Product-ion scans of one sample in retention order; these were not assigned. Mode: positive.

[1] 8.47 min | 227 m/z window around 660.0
{"data": [[454.3472, 33], [453.3439, 123], [183.1940, 131], [182.1906, 999], [100.1156, 125], [83.0932, 73], [55.0546, 21]]}

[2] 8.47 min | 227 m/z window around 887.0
{"data": [[886.5219, 183], [491.2923, 179], [475.3269, 271], [454.3480, 257], [453.3445, 999], [210.1495, 179], [209.1654, 195], [182.1908, 829], [167.0707, 151], [164.9209, 176], [153.0549, 156], [137.0602, 171], [135.0807, 150], [125.0600, 167], [123.0444, 146], [115.0393, 326], [113.0599, 158], [111.0443, 321], [109.0651, 172], [101.0622, 192], [100.1157, 191], [99.0477, 261], [97.0683, 157], [95.0537, 224], [89.0660, 451], [87.0502, 290], [85.0354, 186], [83.0568, 177]]}

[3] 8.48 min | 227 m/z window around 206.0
{"data": [[183.1940, 140], [182.1906, 984], [168.0295, 48], [149.0599, 30], [123.0442, 39], [111.0443, 42], [109.0650, 40], [101.1179, 58], [100.1156, 876], [98.9789, 30], [95.0536, 93], [93.0743, 35], [91.0596, 85], [84.0957, 65], [83.0932, 999], [83.0568, 30], [81.0774, 44], [79.0592, 86], [77.0410, 42], [71.0493, 37], [67.0545, 66], [65.0388, 83], [56.0580, 33], [55.0546, 680], [55.0182, 62], [53.0390, 82], [53.0026, 43], [51.0234, 45]]}

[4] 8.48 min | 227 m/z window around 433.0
{"data": [[336.2281, 34], [226.1917, 26], [210.1492, 41], [209.1651, 36], [182.1904, 25], [182.1542, 189], [128.0708, 20], [126.0915, 33], [112.0758, 34], [111.0442, 143], [110.0602, 37], [101.1179, 64], [100.1156, 999], [100.0792, 132], [98.0999, 62], [84.0875, 22], [83.0932, 336], [83.0568, 93], [82.0727, 148], [81.0774, 21], [70.0653, 20], [69.0700, 22], [67.0544, 22], [57.0702, 44], [56.0580, 44], [55.0546, 949]]}

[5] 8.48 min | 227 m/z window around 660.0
{"data": [[454.3471, 38], [453.3439, 137], [183.1940, 135], [182.1906, 999], [100.1156, 114], [83.0932, 66]]}

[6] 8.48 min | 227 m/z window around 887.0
{"data": [[886.5247, 136], [475.3265, 146], [454.3472, 210], [453.3444, 663], [210.1493, 129], [209.1652, 129], [182.1908, 999], [167.0707, 124], [164.9210, 213], [153.0550, 157], [137.0600, 166], [127.0393, 135], [125.0601, 133], [121.0649, 134], [115.0393, 241], [113.0600, 129], [111.0443, 263], [109.0651, 163], [101.0623, 179], [100.1157, 163], [99.0477, 227], [97.0683, 137], [95.0537, 192], [89.0660, 371], [87.0502, 252], [85.0353, 142], [83.0568, 142], [81.0774, 127]]}

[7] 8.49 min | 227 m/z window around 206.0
{"data": [[183.1940, 125], [182.1906, 949], [168.0296, 26], [137.0599, 27], [123.0442, 28], [111.0443, 29], [109.0651, 24], [107.0869, 23], [101.1179, 52], [101.0623, 29], [100.1156, 827], [98.9789, 26], [97.0683, 23], [95.0536, 77], [91.0595, 64], [84.0957, 64], [83.0932, 999], [81.0774, 32], [79.0591, 62], [71.0493, 30], [67.0545, 46], [65.0389, 55], [56.0579, 25], [55.0546, 608], [55.0183, 43], [53.0390, 63], [53.0026, 39], [51.0234, 32]]}

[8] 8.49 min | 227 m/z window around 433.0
{"data": [[336.2281, 32], [226.1917, 24], [210.1491, 33], [209.1651, 33], [183.1577, 22], [182.1906, 36], [182.1543, 184], [126.0916, 31], [112.0758, 32], [111.0442, 147], [110.0602, 44], [101.1179, 66], [100.1156, 999], [100.0792, 137], [98.0999, 54], [84.0958, 22], [84.0876, 28], [83.0931, 313], [83.0568, 77], [82.0727, 128], [81.0773, 22], [69.0700, 21], [67.0544, 27], [57.0702, 47], [56.0580, 47], [55.0546, 903]]}

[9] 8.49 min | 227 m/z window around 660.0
{"data": [[454.3471, 36], [453.3438, 135], [183.1940, 133], [182.1905, 999], [100.1156, 113], [83.0931, 64]]}

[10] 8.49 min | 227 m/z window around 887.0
{"data": [[886.5240, 114], [454.3470, 111], [453.3443, 409], [210.1494, 109], [183.1942, 124], [182.1908, 999], [180.8950, 96], [164.9210, 177], [153.0552, 100], [137.0601, 117], [127.0393, 106], [125.0602, 101], [123.0444, 90], [121.0651, 98], [115.0393, 187], [113.0599, 92], [111.0443, 190], [109.0651, 125], [101.0623, 120], [100.1157, 126], [99.0476, 162], [95.0537, 142], [89.0660, 292], [87.0502, 183], [85.0353, 95], [83.0568, 110], [81.0774, 100], [75.0465, 110]]}

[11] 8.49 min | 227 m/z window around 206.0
{"data": [[183.1941, 131], [182.1906, 999], [168.0293, 24], [123.0442, 23], [111.0445, 26], [109.0650, 25], [107.0869, 21], [105.0712, 21], [101.1179, 62], [101.0622, 22], [100.1156, 799], [98.9790, 28], [95.0536, 64], [91.0596, 53], [84.0957, 64], [83.0931, 992], [83.0567, 21], [81.0773, 29], [79.0591, 42], [71.0493, 32], [67.0544, 49], [65.0388, 57], [56.0579, 33], [55.0546, 615], [55.0182, 35], [53.0390, 53], [53.0026, 30], [51.0234, 34]]}

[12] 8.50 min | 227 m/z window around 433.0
{"data": [[336.2275, 26], [226.1917, 21], [210.1493, 37], [209.1654, 24], [183.1575, 25], [182.1906, 51], [182.1543, 193], [126.0916, 38], [112.0759, 22], [111.0442, 138], [110.0602, 42], [101.1179, 60], [100.1156, 999], [100.0793, 133], [98.0999, 56], [84.0957, 21], [84.0875, 23], [83.0932, 322], [83.0568, 98], [82.0727, 145], [81.0774, 23], [67.0545, 26], [57.0703, 46], [56.0580, 45], [55.0546, 924]]}

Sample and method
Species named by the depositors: Air samples (PM2.5)
MS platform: Q Exactive HF-X
Preparation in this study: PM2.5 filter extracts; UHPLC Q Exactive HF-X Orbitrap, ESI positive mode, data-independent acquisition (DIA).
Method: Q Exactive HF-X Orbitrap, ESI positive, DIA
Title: MCOH LC-Orbitrap HRMS ESI+ POC Dataset
Keywords: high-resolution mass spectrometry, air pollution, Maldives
